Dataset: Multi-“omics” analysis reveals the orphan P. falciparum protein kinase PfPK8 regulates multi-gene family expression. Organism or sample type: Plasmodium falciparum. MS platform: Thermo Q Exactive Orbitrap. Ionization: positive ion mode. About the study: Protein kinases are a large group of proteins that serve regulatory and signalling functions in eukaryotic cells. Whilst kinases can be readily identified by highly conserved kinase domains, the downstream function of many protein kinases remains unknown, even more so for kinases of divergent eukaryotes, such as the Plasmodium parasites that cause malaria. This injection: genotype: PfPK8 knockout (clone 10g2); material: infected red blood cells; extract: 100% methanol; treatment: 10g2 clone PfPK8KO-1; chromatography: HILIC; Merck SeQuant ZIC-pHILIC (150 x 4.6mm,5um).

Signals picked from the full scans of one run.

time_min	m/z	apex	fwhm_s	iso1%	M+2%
13.90	302.565	1.9e5	8	-	-
13.90	926.195	1.8e5	7	-	-
13.90	165.076	1.6e5	12	-	-
13.90	702.070	1.6e5	8	-	-
13.90	513.149	1.5e5	5	-	-
13.90	101.060	1.4e5	7	-	-
13.90	787.667	1.4e5	5	-	-
13.91	245.205	2.5e5	13	-	-
13.91	682.519	1.5e5	8	-	-
13.91	1160.199	1.3e5	4	-	-
13.93	134.045	1.2e6	12	-	-
13.93	675.106	6.3e5	8	59	-
13.93	1006.661	5.6e5	7	77	-
13.93	245.077	4.4e5	10	-	-
13.93	100.112	2.8e5	30	-	-
13.93	485.199	1.6e5	7	-	-
13.93	120.044	1.4e5	6	-	-
13.94	570.171	5.9e5	11	32	-
13.94	342.141	5.5e5	12	-	-
13.94	412.138	4.0e5	11	-	-
13.94	215.618	2.0e5	14	-	-
13.96	995.671	8.7e5	9	88	-
13.96	966.177	3.2e5	9	-	-
13.96	148.049	2.5e5	12	-	-
13.96	166.027	2.3e5	11	-	-
13.96	663.935	2.1e5	8	-	-
13.97	239.106	8.8e5	11	-	-
13.97	663.996	6.7e5	10	-	-
13.97	828.647	4.3e5	7	60	-
13.97	1160.704	2.8e5	7	-	-
13.99	303.068	1.2e6	14	-	-
13.99	267.098	1.1e6	11	11	-
13.99	1149.212	8.8e5	11	134	-
13.99	289.164	6.8e5	9	-	-
13.99	299.712	3.4e5	8	-	-
13.99	477.141	1.3e5	12	-	-
14.00	97.029	5.9e5	11	-	-
14.00	184.091	2.8e5	5	-	-
14.00	711.312	2.5e5	15	-	-
14.00	97.025	2.3e5	7	-	-
